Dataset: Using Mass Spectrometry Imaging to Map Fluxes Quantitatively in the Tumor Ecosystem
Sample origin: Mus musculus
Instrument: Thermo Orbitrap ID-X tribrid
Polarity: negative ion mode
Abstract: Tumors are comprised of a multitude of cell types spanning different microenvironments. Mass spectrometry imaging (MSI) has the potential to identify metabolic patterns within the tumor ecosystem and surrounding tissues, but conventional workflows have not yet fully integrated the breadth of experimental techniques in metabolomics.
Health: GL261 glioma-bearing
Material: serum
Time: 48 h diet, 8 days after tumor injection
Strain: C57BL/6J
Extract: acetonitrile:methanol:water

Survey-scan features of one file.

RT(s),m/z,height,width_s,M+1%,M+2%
376,112.051,5.7e3,10,-,-
376,457.124,5.2e3,12,-,-
376,135.050,5.1e3,25,-,-
376,152.055,5.1e3,16,-,-
376,278.118,5.0e3,10,-,-
376,393.143,4.7e3,10,-,-
376,87.027,4.7e3,16,-,-
376,110.046,4.5e3,12,-,-
376,125.024,4.1e3,12,-,-
376,553.190,4.0e3,16,-,-
376,451.103,3.9e3,8,-,-
376,74.991,3.9e3,18,-,-
376,76.040,3.8e3,12,-,-
376,98.024,3.7e3,31,-,-
376,454.113,3.5e3,12,-,-
376,329.120,3.4e3,21,-,-
376,150.002,3.3e3,118,-,-
376,309.132,3.2e3,10,-,-
376,86.033,3.2e3,10,-,-
376,228.072,3.1e3,14,-,-
376,257.078,3.1e3,8,-,-
378,313.137,6.6e4,10,-,-
378,113.025,6.5e4,14,-,-
378,315.143,3.8e4,10,-,-
378,314.140,3.6e4,10,-,-
378,311.130,3.6e4,10,-,-
378,312.133,3.3e4,12,-,-
378,164.057,2.8e4,12,-,-
378,310.126,2.7e4,10,-,-
378,166.062,2.6e4,16,-,-
378,131.066,2.4e4,12,13,-
378,559.210,1.8e4,14,-,-
378,190.063,1.5e4,10,-,-
378,188.056,1.4e4,12,-,-
378,561.217,1.4e4,12,-,-
378,91.052,1.2e4,10,-,-
378,162.051,1.2e4,14,-,-
378,154.064,9.7e3,18,-,-
378,118.044,9.7e3,17,-,-
378,188.058,9.4e3,10,-,-
378,189.060,9.1e3,10,-,-
378,191.066,9.0e3,12,-,-
378,131.036,7.2e3,16,-,-
378,192.070,6.4e3,8,-,-
378,190.065,5.5e3,10,-,-
378,240.000,5.2e3,10,-,-
378,189.062,5.0e3,10,-,-
378,193.073,4.5e3,10,-,-
378,330.124,3.8e3,19,-,-
378,193.075,3.4e3,8,-,-
380,90.047,1.4e5,10,10,-
380,103.059,7.4e3,10,-,-
380,104.063,7.2e3,10,-,-
380,283.114,6.4e3,8,-,-
380,105.066,5.0e3,8,-,-
380,129.057,4.0e3,36,-,-
380,335.140,3.1e3,8,-,-
380,120.987,3.1e3,12,-,-
380,149.061,2.9e3,14,-,-
382,89.044,1.3e5,6,-,-
382,102.056,2.8e4,10,-,-
382,180.061,2.7e4,10,-,-
382,367.028,2.2e4,10,-,-
382,130.042,1.4e4,19,-,-
382,115.032,1.4e4,8,-,-
382,83.025,1.1e4,21,-,-
382,129.039,9.8e3,23,-,-
382,364.018,8.0e3,8,-,-
382,129.040,5.7e3,23,-,-
382,333.133,5.3e3,12,-,-
382,132.869,3.9e3,15,-,-
382,366.025,3.2e3,8,-,-
382,239.140,2.9e3,8,-,-
382,136.863,2.9e3,47,-,-
382,203.835,2.8e3,56,-,-
384,116.929,2.4e4,8,-,-
384,76.971,1.1e4,42,-,-
384,146.049,9.7e3,15,-,-
384,75.962,9.5e3,36,-,-
384,150.040,8.9e3,11,-,-
384,194.908,6.7e3,21,-,-
384,94.984,5.1e3,11,-,-
384,147.052,5.0e3,13,-,-
384,102.057,4.8e3,12,-,-
384,311.172,4.2e3,25,-,-
384,339.200,4.1e3,15,-,-
384,150.041,4.1e3,8,-,-
384,361.008,3.6e3,8,-,-
384,269.251,3.6e3,144,-,-
384,114.936,3.6e3,31,-,-
384,149.037,3.3e3,15,-,-
386,172.959,9.3e4,8,-,-
386,154.948,8.8e4,8,-,-
386,123.903,8.4e4,15,-,-
386,331.147,6.0e4,8,-,-
386,94.982,3.3e4,13,-,-
386,332.149,2.2e4,6,-,-
386,333.153,2.0e4,6,-,-
386,329.139,1.7e4,11,-,-
386,330.143,1.5e4,6,-,-
